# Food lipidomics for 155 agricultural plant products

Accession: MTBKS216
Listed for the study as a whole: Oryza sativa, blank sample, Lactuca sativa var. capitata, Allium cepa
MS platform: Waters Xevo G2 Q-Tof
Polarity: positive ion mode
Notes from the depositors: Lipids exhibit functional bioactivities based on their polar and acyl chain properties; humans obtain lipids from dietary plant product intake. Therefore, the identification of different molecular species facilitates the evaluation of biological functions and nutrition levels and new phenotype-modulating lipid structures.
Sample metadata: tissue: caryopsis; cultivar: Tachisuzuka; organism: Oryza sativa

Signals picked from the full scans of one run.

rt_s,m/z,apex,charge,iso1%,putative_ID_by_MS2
321,677.5802,6.1e3,-,-,
321,650.5707,4.6e3,-,-,
321,678.5789,4.4e3,-,-,
321,619.5296,3.4e3,1,34,
321,664.5869,3.1e3,-,-,
322,423.3981,1.4e4,1,29,
324,676.5478,6.8e3,-,-,
325,601.5173,6.0e3,1,41,
326,593.4591,2.6e3,-,-,
327,866.6660,6.1e3,-,-,
328,844.6849,1.6e4,1,47,C48H93NO10 [M+H]+
330,586.5403,1.3e4,1,46,DG 32:0; C35H68O5 [M+NH4]+
331,788.6308,2.0e3,-,-,
332,149.9318,2.4e3,-,-,
332,788.6419,2.0e3,-,-,
333,591.5032,2.5e3,1,49,
333,228.1984,2.1e3,-,-,
334,657.6297,1.9e3,-,-,
335,551.5037,6.7e3,1,35,
335,656.6146,6.4e3,-,-,
335,595.5255,2.9e3,-,-,
335,228.1945,2.9e3,-,-,
336,612.5542,8.6e4,1,40,DG 34:1; C37H70O5 [M+NH4]+
336,617.5103,1.1e4,1,36,C37H70NaO5+
336,626.5716,2.7e3,-,-,
337,928.7526,3.0e3,-,-,
338,848.6530,2.6e3,-,-,
339,826.6725,8.5e3,1,47,
340,577.5199,5.2e3,1,40,
340,653.5605,4.0e3,-,-,
340,659.4995,6.6e3,1,39,
340,577.5151,6.2e3,1,33,
340,666.6004,2.6e3,1,38,
340,621.5427,2.3e3,1,46,
340,652.5902,2.3e3,-,-,
340,149.0247,2.2e3,-,-,
341,638.5696,1.2e5,1,44,DG 36:2; C39H72O5 [M+NH4]+
341,643.5249,1.4e4,1,39,
345,596.5950,4.0e3,1,34,
346,678.5656,5.9e3,-,-,
346,603.5334,3.7e3,-,-,
349,664.5859,4.7e3,-,-,
350,593.5961,1.2e4,1,43,
350,640.6195,9.6e3,1,35,
350,670.6334,4.8e3,1,47,
351,452.4819,3.8e3,-,-,
351,227.1284,1.9e3,-,-,
352,790.6503,3.3e3,1,57,
352,228.1972,2.1e3,-,-,
352,904.7490,3.0e3,-,-,
353,251.1840,1.9e3,-,-,
353,904.7621,2.4e3,-,-,
353,704.6118,2.2e3,1,41,
354,682.6332,1.0e4,1,41,
354,930.7669,3.3e3,-,-,
354,169.0862,2.1e3,-,-,
356,928.7555,5.9e3,1,56,
356,810.6374,2.7e3,-,-,
356,804.6681,9.3e3,1,58,
356,392.2871,3.3e3,-,-,
357,279.1586,2.7e3,1,23,
357,809.6243,4.5e3,-,-,
357,872.7147,3.5e3,-,-,
359,873.7185,2.2e3,-,-,
359,887.5678,2.2e3,-,-,
359,614.5647,1.9e3,-,-,
360,854.6775,2.0e3,-,-,
361,842.6833,4.7e3,1,48,
361,847.6410,2.1e3,-,-,
362,859.6348,2.4e3,-,-,
362,149.0237,2.4e3,-,-,
363,859.6449,2.2e3,1,50,
363,654.5690,2.0e3,1,41,
363,854.6873,5.7e3,1,69,
365,654.6380,5.5e3,1,48,
365,706.6305,4.6e3,1,45,
365,228.1975,2.4e3,-,-,
366,684.6477,4.4e4,1,46,
366,517.2951,3.2e4,1,33,
366,855.7051,2.0e3,-,-,
367,640.5868,1.0e4,1,43,
367,830.6819,6.2e3,1,52,
367,680.5809,3.4e3,1,57,
367,766.6538,3.1e3,-,-,
368,870.6975,2.6e3,1,44,
370,928.7556,3.7e3,1,71,
370,667.6186,2.1e3,-,-,
370,904.7567,7.2e3,1,66,
370,792.6683,2.7e3,1,78,
370,877.6353,2.3e3,-,-,
371,856.7003,2.7e4,1,53,C53H94NO7+
371,861.6528,6.6e3,1,54,
372,828.6476,2.0e3,-,-,
375,818.6838,1.6e4,1,56,C50H92NO7+
375,823.6430,4.3e3,1,62,
375,930.7709,7.3e3,1,55,
376,835.6386,7.1e3,-,-,
376,836.6298,5.3e3,1,24,
376,666.6021,4.5e3,-,-,
376,823.6343,3.8e3,1,71,
377,830.6848,2.3e4,1,61,
380,690.6380,6.1e3,1,44,
381,668.6542,5.2e4,1,48,
381,871.5724,3.8e4,1,57,
381,698.6619,7.1e3,1,49,
382,856.6970,3.1e3,1,45,
383,910.7472,8.3e3,1,76,
385,832.7004,9.9e4,1,58,Sitoindoside I; C51H90O7 [M+NH4]+
385,837.6554,1.2e4,1,55,
385,397.3795,3.1e3,-,-,
385,710.6603,3.1e3,1,45,
385,853.6289,2.4e3,1,58,
385,905.7579,2.1e3,-,-,
385,1048.8054,2.0e3,1,54,
388,978.7699,2.9e3,1,51,
388,906.7729,4.2e3,1,72,
389,228.1950,2.2e3,-,-,
391,858.7165,9.8e3,1,68,
391,863.6741,4.2e3,1,60,
393,933.7920,2.1e3,-,-,
393,419.3139,4.6e3,-,-,
393,930.7773,1.9e3,-,-,
394,932.7890,2.9e3,-,-,
394,279.1599,2.3e3,-,-,
395,928.7601,4.9e3,1,57,
395,682.6699,5.7e3,1,52,
396,712.6802,7.5e3,1,44,
396,908.7298,3.0e3,1,84,
398,915.7653,2.0e3,-,-,
399,912.7631,3.2e4,1,62,C57H102NO7+
400,1024.7984,5.5e3,1,70,
400,917.7205,4.1e3,1,58,
400,953.7855,3.1e3,-,-,
400,1030.7641,2.2e3,-,-,
400,886.7472,7.9e3,1,60,
402,654.6140,4.0e3,1,45,
405,419.3146,5.1e3,1,36,
405,228.1966,2.4e3,-,-,
406,615.5337,2.9e3,-,-,
406,858.7321,2.1e3,-,-,
407,888.7496,3.0e3,-,-,
407,694.6367,2.1e3,1,51,
407,905.7595,3.4e3,1,46,
408,652.6593,4.7e3,1,38,
408,905.7666,4.2e3,1,38,
408,904.7579,5.9e3,-,-,
411,696.6851,2.0e4,1,52,
411,930.7780,8.0e3,1,65,
412,708.5860,2.2e3,1,30,
413,893.7204,4.8e3,1,53,
413,929.7896,3.5e3,-,-,
413,853.7286,2.9e3,1,47,
413,884.7306,2.3e3,-,-,
413,909.6973,2.3e3,-,-,
415,888.7630,4.3e4,1,63,C55H102NO7+
415,910.7449,1.9e4,1,62,C55H101NNaO7+
415,894.7186,3.1e3,1,33,
415,861.7337,2.5e3,-,-,
417,955.8073,2.7e3,1,92,
418,914.7779,5.2e4,1,64,C57H104NO7+
418,919.7343,5.7e3,1,74,
418,935.7051,2.7e3,-,-,
418,879.7372,2.7e3,-,-,
419,955.7964,2.6e3,-,-,
420,880.7520,2.6e3,-,-,
420,860.7310,3.9e3,-,-,
425,906.7750,6.8e3,-,-,
425,907.7822,3.6e3,-,-,
426,869.7207,2.6e3,1,53,
426,722.6054,5.2e3,1,58,
427,864.7620,1.5e4,1,56,
427,932.7932,4.6e3,1,51,
429,812.6578,2.7e3,1,49,
430,890.7795,3.3e4,1,67,C55H104NO7+
430,886.7472,2.0e4,1,59,C55H100NO7+
430,855.7468,2.5e3,1,41,
432,912.7658,5.8e4,1,59,
432,895.7351,4.9e3,1,39,
432,953.7920,4.2e3,-,-,
432,918.7253,2.0e3,-,-,
433,917.7005,2.8e3,-,-,
436,916.7955,2.5e4,1,66,C57H106NO7+
436,862.7492,7.7e3,1,60,
436,921.7512,3.2e3,-,-,
436,427.3792,2.0e3,-,-,
436,937.7190,2.0e3,-,-,
437,881.7570,2.0e3,-,-,
438,722.6678,3.2e3,1,49,
438,922.7560,2.1e3,-,-,
440,1010.8259,4.0e3,1,74,
441,812.6552,3.3e4,1,62,
441,853.6849,4.0e3,1,56,
441,908.7894,1.9e3,-,-,
441,901.5255,2.1e3,1,56,
443,934.7989,2.6e3,-,-,
444,893.7932,6.0e3,1,27,
444,934.8144,2.9e3,-,-,
445,892.7946,8.2e3,1,48,
446,909.6990,2.1e3,1,71,
447,888.7638,7.4e4,1,60,C55H102NO7+
447,929.7922,5.4e3,1,72,
448,918.8079,1.3e4,1,58,
448,893.7148,4.4e3,1,76,
448,891.7869,3.8e3,-,-,
448,920.8303,2.4e3,-,-,
449,724.6240,2.0e3,1,52,
450,914.7796,8.8e4,1,64,C57H104NO7+
450,919.7353,6.6e3,1,66,
450,955.8069,6.5e3,1,81,
451,935.7090,3.0e3,-,-,
452,840.7090,3.5e3,-,-,
452,149.9315,2.0e3,-,-,
454,392.2880,2.8e3,-,-,
456,942.8087,2.1e3,1,57,
457,790.6909,3.3e3,1,51,
457,170.1292,2.8e3,-,-,
459,816.7056,6.5e3,1,54,
459,932.8075,2.9e3,-,-,
460,890.7787,5.1e4,-,-,C55H104NO7+
460,864.7627,1.7e4,1,58,C53H102NO7+
460,897.6878,3.8e3,1,63,
460,905.7859,2.1e3,-,-,
461,892.7422,5.7e4,1,60,TG 54:8; C57H94O6 [M+NH4]+
461,895.7377,6.3e3,1,47,
461,933.7729,3.0e3,1,74,
461,914.6698,2.0e3,-,-,
464,916.7951,6.2e4,1,58,C57H106NO7+
464,891.7821,3.1e4,1,31,
464,931.8074,4.7e3,-,-,
465,921.7502,6.3e3,1,49,
465,957.8210,4.9e3,1,66,
465,854.7193,2.6e3,1,51,
465,944.8213,2.3e3,-,-,
467,946.7667,2.1e3,1,61,
468,842.7217,5.1e4,1,62,C53H96NO6+
468,883.7450,2.8e3,-,-,
469,766.6824,2.5e3,-,-,
469,863.6509,1.9e3,-,-,
470,921.7701,2.0e3,-,-,
470,709.6297,1.9e3,-,-,
472,708.6279,3.8e3,1,37,
474,792.7066,2.3e4,1,53,
474,866.7806,4.9e3,1,53,
474,873.6924,2.6e3,1,48,
475,868.7389,4.1e4,1,58,TG 52:6; C55H94O6 [M+NH4]+
477,894.7544,5.6e5,1,61,
477,892.7948,3.2e4,1,62,
477,935.7801,2.4e4,1,77,
477,915.6866,5.5e3,1,72,
477,1010.8355,3.0e3,-,-,
478,899.7109,1.4e4,1,65,
478,908.7673,5.0e3,-,-,
478,923.7867,3.8e3,-,-,
478,933.8322,2.1e3,1,68,
480,918.8109,4.9e4,1,68,
482,818.7214,2.5e4,1,54,
482,856.7380,1.7e4,1,65,TG 51:5; C54H94O6 [M+NH4]+
482,924.7788,2.1e3,1,39,
484,844.7380,2.5e5,1,60,TG 50:4; C53H94O6 [M+NH4]+
484,849.6917,1.4e4,1,50,
484,882.7498,3.9e3,1,77,
486,885.7655,1.3e4,-,-,C55H101N2O6+
486,914.7829,2.2e3,-,-,
488,768.7127,2.8e3,-,-,
488,806.7234,2.1e3,1,48,
489,891.6861,4.7e3,1,77,
490,875.7120,1.2e4,1,52,
490,710.6456,4.0e3,1,58,
490,986.8403,2.9e3,1,68,
492,870.7534,6.7e5,1,58,TG 52:5; C55H96O6 [M+NH4]+
492,911.7817,2.7e4,1,57,
492,871.6053,2.2e3,-,-,
492,946.8365,2.0e3,-,-,
494,937.7972,5.8e4,1,75,C59H105N2O6+
494,897.6570,2.6e4,-,-,
494,924.8048,6.0e3,1,66,
494,794.7274,4.6e3,1,48,
494,987.6412,3.6e3,-,-,
494,985.6372,2.9e3,-,-,
496,896.7684,2.2e6,1,60,TG 54:6; C57H98O6 [M+NH4]+
496,937.7947,6.4e4,1,67,C59H105N2O6+
496,897.0990,1.1e4,-,-,
496,910.7868,6.0e3,-,-,
496,1012.8506,5.4e3,-,-,
496,917.6974,5.0e3,-,-,
496,944.8230,4.0e3,1,61,
496,794.7171,3.6e3,1,61,
496,967.8116,3.5e3,-,-,
496,966.8127,3.3e3,-,-,
496,1026.8629,3.2e3,1,54,
498,901.7261,1.1e4,1,61,
498,832.7367,9.4e3,1,54,
500,820.7363,2.3e5,1,57,TG 48:2; C51H94O6 [M+NH4]+
500,858.7528,2.6e4,1,61,C54H100NO6+
500,861.7639,1.5e4,1,57,
500,823.7479,9.3e3,-,-,
500,782.7230,2.0e3,-,-,
502,884.7677,1.4e4,1,62,
504,846.7524,3.4e5,1,58,TG 50:3; C53H96O6 [M+NH4]+
504,887.7797,1.9e4,1,59,C55H103N2O6+
504,852.7134,6.9e3,-,-,
504,920.8160,3.1e3,-,-,
504,962.8344,2.3e3,-,-,
504,228.1982,2.0e3,-,-,
504,917.7939,1.9e3,-,-,
506,808.7375,2.8e3,1,45,
508,877.7258,9.5e3,1,36,
508,894.6947,2.5e3,-,-,
510,872.7688,3.6e6,1,61,
510,913.7949,7.7e4,1,63,
510,988.8491,6.7e3,1,47,
510,943.8123,4.1e3,-,-,
510,1003.8762,2.5e3,-,-,
514,898.7866,3.9e6,1,65,TG 54:5; C57H100O6 [M+NH4]+
514,899.1706,5.0e4,-,-,
514,899.1182,2.9e4,-,-,
514,898.4800,5.2e3,-,-,
514,989.6618,5.0e3,1,41,
514,835.7596,4.1e3,-,-,
516,939.8124,7.8e4,1,66,C59H107N2O6+
516,912.8065,6.6e3,-,-,
516,1014.8675,6.5e3,1,65,
516,969.8322,3.5e3,-,-,
516,1028.8904,3.3e3,-,-,
516,898.4355,1.9e3,-,-,
518,860.7709,2.5e4,1,54,TG 51:3; C54H98O6 [M+NH4]+
518,904.7501,7.5e3,-,-,
518,912.7968,4.8e3,-,-,
518,797.7381,3.9e3,-,-,
518,920.7255,2.8e3,-,-,
520,822.7554,6.7e4,1,55,TG 48:1; C51H96O6 [M+NH4]+
520,926.8144,9.1e3,1,51,
520,391.2828,6.1e3,-,-,
520,419.3125,2.4e3,1,23,
522,924.8036,3.1e4,-,-,TG 56:6; C59H102O6 [M+NH4]+
522,886.7883,2.7e4,1,61,C56H104NO6+
524,853.7278,1.4e4,-,-,
527,848.7708,2.4e6,1,56,TG 50:2; C53H98O6 [M+NH4]+
527,889.7979,6.2e4,1,62,C55H105N2O6+
527,978.8631,3.5e3,1,47,
529,575.5094,2.7e3,-,-,
531,874.7861,3.9e6,1,63,
531,915.8128,7.6e4,1,61,
531,990.8717,5.0e3,1,67,
531,965.6603,4.5e3,-,-,
535,900.8011,3.3e6,1,56,
535,901.1903,2.9e4,-,-,
535,902.6862,2.0e4,-,-,
535,901.5890,4.1e3,-,-,
535,989.6683,3.4e3,-,-,
535,836.7674,3.1e3,1,51,
537,941.8272,7.0e4,1,67,
537,1016.8845,5.6e3,-,-,
537,970.8437,5.0e3,1,68,
537,1030.8968,3.8e3,-,-,
539,914.8148,4.8e3,-,-,
539,922.7346,2.5e3,1,44,
541,926.8150,1.8e5,1,68,TG 56:5; C59H104O6 [M+NH4]+
541,862.7824,2.3e4,1,58,C54H104NO6+
541,905.7594,9.1e3,1,72,
541,930.8275,3.3e3,-,-,
543,967.8436,6.5e3,1,75,
543,931.7712,4.5e3,-,-,
543,690.6137,4.3e3,1,48,
545,888.7996,3.1e4,1,63,TG 53:3; C56H102O6 [M+NH4]+
545,678.6161,4.9e3,1,52,
547,824.7685,3.5e4,1,55,
547,865.7935,3.9e3,-,-,
549,850.7833,9.2e5,1,55,
549,891.8096,3.0e4,1,70,
551,876.7978,2.8e6,1,58,TG 52:2; C55H102O6 [M+NH4]+
551,917.8244,6.3e4,1,70,C57H109N2O6+
551,878.6572,7.2e3,-,-,
551,992.8787,6.1e3,1,78,
551,947.8436,3.3e3,-,-,
553,577.5123,2.1e3,-,-,
553,1007.9085,2.0e3,1,31,
556,917.8269,2.8e4,-,-,C57H109N2O6+
556,603.5344,3.8e3,-,-,
558,902.8132,2.6e6,1,60,TG 54:3; C57H104O6 [M+NH4]+
558,943.8393,5.6e4,1,67,C59H111N2O6+
558,903.1424,1.3e4,-,-,
558,903.2035,1.2e4,-,-,
558,903.9629,1.0e4,-,-,
558,905.1726,8.5e3,-,-,
558,1018.8950,4.9e3,1,72,
558,991.6844,3.8e3,-,-,
558,993.6812,2.5e3,-,-,
558,903.2751,2.1e3,-,-,
560,904.7067,8.7e3,-,-,
560,973.8615,3.7e3,1,48,
560,972.8557,3.3e3,-,-,
562,692.6314,1.5e4,1,63,
562,923.7388,4.6e3,1,54,
564,907.7712,1.0e4,1,61,
564,865.8060,4.1e3,-,-,
564,409.3851,3.2e3,1,22,
564,932.8448,3.1e3,-,-,
566,706.6470,7.6e3,-,-,
567,949.7577,4.8e3,1,58,
